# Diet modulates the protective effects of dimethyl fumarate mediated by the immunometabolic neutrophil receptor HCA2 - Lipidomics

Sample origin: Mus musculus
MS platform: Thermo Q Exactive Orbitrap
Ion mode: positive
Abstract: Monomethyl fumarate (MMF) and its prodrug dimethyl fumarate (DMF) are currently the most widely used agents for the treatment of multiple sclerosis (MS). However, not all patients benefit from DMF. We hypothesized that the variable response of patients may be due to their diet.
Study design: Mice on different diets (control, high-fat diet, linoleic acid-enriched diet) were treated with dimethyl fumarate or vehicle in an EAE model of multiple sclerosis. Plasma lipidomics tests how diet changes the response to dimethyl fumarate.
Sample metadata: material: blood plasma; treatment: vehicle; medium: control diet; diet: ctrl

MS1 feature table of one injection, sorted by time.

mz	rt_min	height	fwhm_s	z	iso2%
924.5696	10.34	7.7e6	17	1	17
1645.1977	10.34	7.2e6	17	1	-
872.5551	10.34	5.5e6	14	1	-
1640.1632	10.34	4.9e6	14	1	88
1585.1367	10.34	2.6e6	21	-	-
1624.1615	10.34	2.4e6	14	1	88
834.6676	10.38	6.4e6	21	1	-
1565.2016	10.38	4.7e6	14	-	-
906.6045	10.38	4.3e6	14	-	-
1223.3633	10.38	3.3e6	14	2	-
1601.1684	10.38	2.2e6	24	-	-
1590.6486	10.38	1.7e6	28	-	-
1658.1505	10.38	1.6e6	14	-	-
1229.3804	10.38	1.6e6	14	-	-
1503.1537	10.38	9.6e5	17	-	-
1469.1332	10.45	6.4e6	14	-	-
1661.1591	10.45	2.7e6	31	-	-
1604.6560	10.45	2.6e6	17	-	-
1684.1463	10.45	2.1e6	21	-	-
1504.1680	10.51	7.2e6	15	1	40
1579.6532	10.51	6.1e6	15	1	-
1586.1359	10.51	5.4e6	18	1	-
843.5832	10.51	5.3e6	15	1	32
828.6097	10.51	4.7e6	14	-	-
1567.1413	10.51	4.1e6	11	-	-
1199.3620	10.51	3.8e6	11	2	-
1428.8559	10.51	3.8e6	11	1	-
1149.8488	10.51	3.7e6	11	-	-
1996.9517	10.51	3.3e6	21	-	-
1528.1656	10.51	3.3e6	21	1	-
2376.7385	10.51	3.2e6	17	1	-
1566.1382	10.51	2.3e6	14	-	-
846.6351	10.51	1.6e6	34	-	-
2350.7231	10.51	1.3e6	14	1	-
760.6782	10.57	7.6e6	21	-	-
1959.9411	10.57	5.9e6	14	-	-
1959.4401	10.57	5.6e6	14	1	-
2340.2308	10.57	5.3e6	10	1	-
2340.7338	10.57	5.0e6	10	1	-
658.5403	10.57	4.4e6	10	-	-
2327.7346	10.57	4.0e6	13	1	78
1533.1621	10.57	3.7e6	14	-	-
760.4723	10.57	3.3e6	17	-	-
700.5257	10.57	3.0e6	14	-	-
1949.4480	10.57	2.6e6	13	-	-
1949.9553	10.57	2.3e6	13	-	-
2328.2319	10.57	2.1e6	13	2	-
1540.1324	10.57	1.6e6	14	-	-
823.6043	10.57	1.5e6	13	-	-
1531.6539	10.63	8.4e6	13	2	-
1957.4306	10.63	4.8e6	13	1	-
1151.3631	10.63	4.1e6	13	2	-
1935.4427	10.63	3.8e6	13	2	-
1610.1311	10.63	3.6e6	17	1	-
1577.1428	10.63	3.6e6	13	1	-
726.5421	10.63	3.5e6	13	-	-
2305.7344	10.63	3.2e6	13	-	-
1559.1864	10.63	2.6e6	13	-	-
1487.1246	10.63	2.1e6	13	-	-
771.5727	10.63	2.1e6	13	-	-
824.6152	10.63	1.9e6	20	-	-
1197.3514	10.63	1.8e6	13	-	-
2369.7143	10.63	1.5e6	13	-	-
1512.1302	10.63	1.1e6	20	-	-
1555.6534	10.68	6.2e6	10	2	-
850.5526	10.68	5.6e6	17	1	-
1175.3626	10.68	3.7e6	10	2	-
798.5436	10.68	3.0e6	17	-	-
1562.1400	10.68	2.5e6	14	-	-
1480.8875	10.73	7.7e6	13	1	-
1973.9561	10.73	4.7e6	14	-	-
2378.7476	10.73	4.3e6	20	-	-
1582.1741	10.73	4.3e6	13	-	-
1997.9567	10.73	4.2e6	20	-	-
706.5751	10.73	3.4e6	14	-	-
1497.9127	10.73	2.9e6	17	-	-
820.5839	10.73	1.5e6	20	-	-
1602.1460	10.80	7.8e6	16	1	-
2416.2667	10.80	6.4e6	14	1	-
2415.7620	10.80	6.1e6	11	1	-
2405.7761	10.80	6.0e6	11	-	-
603.5349	10.80	5.6e6	16	1	-
2000.9792	10.80	5.4e6	14	-	-
1606.6769	10.80	5.4e6	23	-	-
2022.4633	10.80	5.1e6	40	2	-
2010.9644	10.80	4.8e6	11	2	-
2012.9817	10.80	4.7e6	14	-	-
2000.4780	10.80	4.6e6	11	-	-
1617.6699	10.80	4.4e6	14	-	-
1612.1477	10.80	2.9e6	16	1	-
651.5365	10.80	2.8e6	14	-	-
2401.7560	10.80	2.4e6	14	1	-
819.5832	10.80	1.5e6	14	-	-
1635.1625	10.80	1.4e6	17	1	-
757.6235	10.85	9.2e6	14	1	-
2431.2858	10.85	7.8e6	10	1	-
2432.7878	10.85	6.0e6	13	1	-
815.6149	10.85	3.4e6	17	-	-
2419.2770	10.85	3.3e6	10	-	-
2456.7795	10.85	3.0e6	13	-	-
2027.9831	10.85	2.6e6	13	-	-
1620.6856	10.85	2.5e6	17	-	-
2044.9604	10.85	2.0e6	14	-	-
2421.7673	10.85	1.9e6	16	-	-
2014.9909	10.85	1.7e6	16	-	-
2449.7616	10.85	1.7e6	16	-	-
2438.7728	10.85	1.7e6	13	-	-
2046.9723	10.91	8.1e6	13	2	-
2081.9687	10.91	4.6e6	13	1	-
2466.2721	10.91	4.5e6	13	1	-
2443.7786	10.91	4.5e6	13	-	-
2465.7737	10.91	4.2e6	13	1	-
821.5894	10.91	3.1e6	17	2	-
2059.9684	10.91	2.8e6	13	2	-
732.5893	10.91	2.6e6	13	-	-
2034.9714	10.91	2.1e6	16	2	-
2475.7667	10.91	1.7e6	13	-	-
1580.2016	10.91	1.7e6	19	1	-
2458.7639	10.91	1.2e6	13	-	-
858.5986	10.96	7.2e6	12	-	-
2081.4687	10.96	5.7e6	10	1	-
1668.1907	10.96	4.5e6	10	-	-
1676.6679	10.96	2.5e6	13	2	-
833.0799	10.96	1.9e6	13	-	-
796.6183	11.01	6.8e6	22	1	-
1618.6756	11.01	4.2e6	20	1	-
1630.1770	11.01	3.5e6	20	-	-
2405.2770	11.06	9.2e6	18	2	-
599.5033	11.06	8.1e6	9	-	-
1607.6800	11.06	6.5e6	12	2	-
617.5137	11.06	5.9e6	10	-	-
1213.8827	11.06	4.8e6	9	2	-
1998.9759	11.06	4.5e6	18	2	-
629.5507	11.06	4.4e6	12	-	-
748.5868	11.06	3.7e6	17	-	-
2407.7819	11.06	3.5e6	17	-	-
718.5364	11.06	2.6e6	12	-	-
1989.9812	11.11	8.5e6	16	-	-
2786.0696	11.11	4.3e6	8	-	-
2391.7661	11.11	4.1e6	24	-	-
786.7418	11.11	3.3e6	19	-	-
2367.2700	11.11	1.5e6	17	-	-
1964.9930	11.16	8.2e6	14	2	-
2752.0873	11.16	6.9e6	11	-	-
2762.5817	11.16	6.0e6	14	1	58
1571.9807	11.16	5.8e6	14	1	-
1573.4117	11.16	5.7e6	14	-	-
2368.7770	11.16	5.6e6	14	2	-
2751.5893	11.16	5.3e6	11	1	-
2763.0778	11.16	5.3e6	11	1	64
1599.6559	11.16	5.0e6	20	1	-
393.0426	11.16	2.7e6	14	2	-
393.2934	11.16	2.5e6	14	-	-
787.1861	11.16	2.5e6	17	-	-
1571.9200	11.16	2.1e6	14	2	-
269.9178	11.16	1.4e6	14	-	-
269.8466	11.16	1.2e6	14	-	-
1975.9780	11.19	9.6e6	14	2	-
786.4824	11.19	6.7e6	17	1	-
1190.3927	11.19	6.2e6	20	2	-
2773.0701	11.19	3.4e6	11	2	-
2378.2609	11.19	3.1e6	14	-	-
2389.7557	11.19	3.0e6	14	-	-
2377.7737	11.19	2.8e6	11	1	-
264.5270	11.19	2.2e6	14	-	-
786.7836	11.19	2.1e6	23	-	-
1984.4586	11.19	2.0e6	17	2	-
264.6386	11.19	1.8e6	14	-	-
264.5828	11.19	1.7e6	14	-	-
264.6938	11.19	1.2e6	14	-	-
264.7501	11.19	1.0e6	11	-	-
264.4713	11.19	9.8e5	11	-	-
264.5759	11.19	8.0e5	11	-	-
1986.9702	11.24	8.9e6	17	2	-
1583.1848	11.24	8.5e6	20	2	-
2361.7886	11.24	3.5e6	17	-	-
1604.1951	11.24	3.0e6	20	1	71
1622.6500	11.24	2.3e6	14	1	-
2644.3045	11.24	1.9e6	14	-	-
1624.1818	11.24	1.5e6	15	-	-
1979.4764	11.29	4.7e6	20	-	-
2372.7657	11.29	4.2e6	20	-	-
2021.4723	11.29	3.5e6	12	2	-
797.5917	11.29	3.3e6	26	2	-
2414.7619	11.29	3.2e6	17	-	-
2022.9632	11.29	2.9e6	12	-	-
2023.4672	11.29	2.1e6	12	-	-
2415.2625	11.29	2.1e6	23	-	-
2034.4737	11.29	1.0e6	12	-	-
1576.1222	11.33	4.1e6	12	1	-
1586.6581	11.33	3.0e6	9	-	-
1628.1714	11.33	2.3e6	12	2	-
2024.4420	11.33	1.6e6	9	-	-
1581.1657	11.33	1.5e6	12	-	-
1663.6688	11.33	8.3e5	12	2	-
824.5571	11.39	4.5e6	25	1	-
1662.1625	11.39	4.0e6	19	1	64
605.5505	11.39	3.9e6	12	-	-
637.5545	11.39	3.9e6	15	1	-
809.0851	11.39	3.1e6	19	-	-
1235.3754	11.39	2.8e6	12	2	-
790.5320	11.39	2.2e6	12	-	-
853.6098	11.39	1.8e6	12	1	-
1468.8901	11.39	1.8e6	10	1	-
1644.1628	11.39	1.8e6	12	1	-
1269.8691	11.39	1.7e6	16	2	-
1213.3786	11.39	1.6e6	16	2	-
1568.1641	11.39	1.4e6	19	1	-
753.6123	11.39	1.4e6	50	1	-
836.5782	11.39	1.3e6	12	-	-
1665.1710	11.39	1.2e6	16	-	-
794.5692	11.39	1.2e6	16	1	-
1485.9127	11.39	1.1e6	10	-	-
1731.1550	11.39	9.3e5	16	-	-
1666.1403	11.39	8.7e5	13	1	-
1188.3745	11.39	7.4e5	10	-	-
1215.3883	11.39	7.2e5	16	-	-
890.5879	11.44	1.2e6	22	1	-
749.5056	11.44	8.7e5	12	-	-
1634.2171	11.44	6.9e5	12	-	-
808.6620	11.44	6.5e5	12	-	-
831.6392	11.44	6.0e5	16	-	-
781.5578	11.44	4.7e5	85	-	-
944.5583	11.50	2.6e6	19	1	-
870.5983	11.50	2.6e6	16	1	-
893.5607	11.50	1.8e6	19	1	-
866.5381	11.50	1.2e6	16	-	-
827.5897	11.50	1.2e6	12	-	-
771.6430	11.50	8.1e5	13	-	-
1080.5307	11.50	6.8e5	13	-	-
870.6596	11.55	3.4e6	16	1	20
783.5737	11.55	2.8e6	53	-	-
745.6235	11.55	2.7e6	16	1	-
663.4972	11.55	2.5e6	12	-	-
658.5403	11.55	1.7e6	10	-	-
1449.0907	11.55	1.7e6	13	1	62
900.5713	11.55	1.4e6	19	1	-
772.5836	11.55	1.3e6	29	1	-
892.6381	11.55	1.1e6	12	-	-
758.6058	11.55	1.0e6	23	-	-
1500.9177	11.55	8.7e5	12	1	-
639.4967	11.55	8.4e5	16	-	-
938.5856	11.55	3.4e5	13	-	-
825.6184	11.60	4.7e6	20	1	-
740.5569	11.60	2.6e6	16	1	-
1475.1064	11.60	2.3e6	16	1	58
1530.1470	11.60	2.2e6	13	1	-
806.5683	11.60	1.8e6	100	1	-
835.6667	11.60	1.5e6	16	-	-
1574.1084	11.60	1.5e6	16	-	-
1553.1314	11.60	1.4e6	23	-	-
780.5515	11.60	1.1e6	94	-	-
1442.8743	11.60	1.1e6	12	1	-
856.5800	11.60	9.3e5	26	-	-
886.5911	11.60	8.6e5	12	-	-
756.5560	11.60	5.6e5	41	-	-
1465.8591	11.60	5.3e5	13	-	-
661.5593	11.60	4.7e5	13	-	-
804.5503	11.60	4.2e5	82	-	-
689.5125	11.66	6.6e6	13	1	-
844.6184	11.66	6.0e6	16	1	-
846.6363	11.66	5.2e6	16	1	-
684.5572	11.66	4.9e6	13	1	-
766.5371	11.66	4.3e6	13	1	-
752.5602	11.66	3.6e6	16	1	-
884.6153	11.66	2.3e6	13	1	-
667.5301	11.66	1.8e6	13	-	-
864.5733	11.66	9.8e5	29	1	-
868.6191	11.66	8.0e5	13	-	-
796.5847	11.70	6.3e6	22	-	-
1556.1629	11.70	3.0e6	10	1	42
982.6895	11.70	2.6e6	17	-	-
1501.1232	11.70	2.3e6	13	1	-
926.5869	11.70	2.2e6	17	1	-
1644.1907	11.70	1.8e6	17	1	-
1578.1457	11.70	1.7e6	10	1	89
766.5731	11.70	1.6e6	20	1	-
1601.1222	11.70	1.1e6	10	-	-
1630.2122	11.70	1.1e6	22	1	-
1252.4053	11.70	8.3e5	16	2	-
1688.1800	11.70	7.0e5	35	1	62
821.5909	11.70	6.3e5	29	2	-
1215.8936	11.70	6.1e5	32	-	-
1561.2013	11.70	4.9e5	16	-	-
1226.3878	11.70	4.2e5	23	-	-
1219.3966	11.70	3.6e5	29	2	-
842.6025	11.77	5.6e6	22	1	-
1598.2111	11.77	5.6e6	17	1	50
1620.1930	11.77	5.5e6	20	1	79
1670.2094	11.77	3.0e6	13	1	63
1632.2290	11.77	2.2e6	17	1	71
1714.1942	11.77	1.7e6	14	1	45
1586.2169	11.77	1.7e6	13	1	-
1227.3970	11.77	1.5e6	20	2	-
802.5783	11.77	1.2e6	16	1	-
1654.2142	11.77	1.2e6	16	1	92
1239.8984	11.77	1.1e6	13	-	-
1635.2232	11.77	9.8e5	35	-	-
1274.3959	11.77	9.2e5	14	2	-
1245.4101	11.77	8.8e5	13	-	-
1615.1757	11.77	8.6e5	13	1	60
829.6784	11.77	6.5e5	16	-	-
1628.6767	11.77	6.5e5	14	-	-
1221.3975	11.77	6.3e5	16	-	-
775.5284	11.77	5.6e5	22	-	-
1232.9070	11.77	5.3e5	16	-	-
910.5897	11.77	5.1e5	22	-	-
1261.3876	11.77	4.8e5	13	2	-
1308.3868	11.77	3.8e5	19	-	-
1342.8819	11.77	3.5e5	16	-	-
1588.1648	11.82	6.1e6	14	1	61
797.6550	11.82	4.5e6	12	1	14
798.5419	11.82	4.2e6	16	1	-
812.6976	11.82	3.6e6	19	1	-
850.5716	11.82	3.0e6	22	1	23
635.5403	11.82	2.9e6	14	1	-
1240.4027	11.82	2.8e6	16	2	-
1610.1411	11.82	2.7e6	14	1	86
812.6807	11.82	2.1e6	16	-	-
1633.1312	11.82	1.9e6	10	-	-
835.0988	11.82	1.6e6	19	-	-
919.5756	11.82	1.3e6	28	1	-
1562.1498	11.82	1.2e6	14	1	67
916.6011	11.82	9.6e5	31	1	-
1008.7062	11.82	9.5e5	12	-	-
1607.2221	11.82	9.3e5	16	1	-
852.6445	11.82	8.5e5	12	-	-
1640.6808	11.82	7.9e5	20	-	-
1584.1280	11.82	7.8e5	22	1	-
824.1093	11.82	7.7e5	16	-	-
1286.8983	11.82	5.3e5	14	2	-
1283.3834	11.82	4.4e5	25	-	-
1231.4005	11.82	3.7e5	19	-	-
790.6111	11.88	5.0e6	25	1	13
1532.2004	11.88	2.2e6	18	1	54
970.5742	11.88	1.8e6	31	1	-
820.5218	11.88	1.3e6	19	1	-
892.5578	11.88	9.3e5	31	-	-
1629.1988	11.88	9.2e5	22	-	-
819.6397	11.88	8.3e5	15	-	-
1668.1530	11.88	5.5e5	9	1	-
888.5085	11.88	5.3e5	12	-	-
1207.3959	11.88	5.3e5	34	2	-
816.5874	11.93	3.2e6	18	1	-
613.5558	11.93	2.6e6	18	1	-
1554.1839	11.93	2.1e6	15	1	57
764.6174	11.93	2.0e6	18	1	-
1038.5611	11.93	8.6e5	31	1	-
829.6043	11.93	7.7e5	15	-	-
1528.1653	11.93	5.2e5	14	-	-
1194.3910	11.93	4.9e5	15	2	-
856.5432	11.93	3.6e5	11	-	-
1580.1991	11.97	1.6e6	18	1	51
810.5622	11.97	1.2e6	17	1	-
720.6441	11.97	5.7e5	11	-	-
1466.1910	11.97	4.1e5	12	1	-
960.5447	11.97	3.7e5	18	1	-
683.4981	11.97	3.5e5	17	-	-
802.0985	11.97	3.4e5	15	-	-
789.0883	11.97	3.0e5	15	-	-
987.5629	11.97	2.5e5	19	-	-
805.5559	11.97	2.2e5	53	-	-
1174.8951	11.97	2.2e5	17	-	-
872.6526	12.02	2.8e6	17	1	17
848.6522	12.02	1.9e6	21	-	-
865.6510	12.02	1.6e6	21	1	-
1558.2159	12.02	1.2e6	14	1	-
771.6392	12.02	1.1e6	15	-	-
1468.8904	12.02	8.3e5	12	1	-
1658.2086	12.02	7.7e5	12	1	66
639.5673	12.02	6.4e5	28	1	-
1636.2305	12.02	6.3e5	14	1	-
886.6293	12.02	6.0e5	14	-	-
1106.5500	12.02	5.3e5	28	1	-
1490.8733	12.02	4.8e5	12	1	-
894.6354	12.02	4.6e5	15	-	-
1488.1723	12.02	4.6e5	14	-	-
1514.1891	12.02	4.5e5	15	1	-
1566.1801	12.02	2.9e5	25	-	-
1181.8851	12.02	2.9e5	17	-	-
878.5417	12.02	2.8e5	15	1	-
840.5972	12.02	2.4e5	17	-	-
826.5457	12.02	2.3e5	14	-	-
855.6241	12.02	2.2e5	12	-	-
914.5865	12.07	2.1e6	17	1	-
836.5745	12.07	1.6e6	22	1	15
754.5748	12.07	1.0e6	12	1	-
746.6775	12.07	8.8e5	22	1	-
982.5733	12.07	5.0e5	12	1	-
904.5589	12.07	4.9e5	17	1	-
827.6648	12.07	3.9e5	17	1	-
1593.2004	12.07	3.3e5	12	-	-
747.5543	12.07	3.2e5	11	-	-
931.5788	12.07	3.1e5	14	-	-
709.5160	12.07	3.1e5	24	-	-
1486.9222	12.07	2.9e5	14	-	-
853.5667	12.07	2.8e5	24	-	-
1570.2108	12.07	2.7e5	12	-	-
1040.5367	12.07	2.6e5	19	-	-
945.5606	12.07	1.7e5	16	-	-
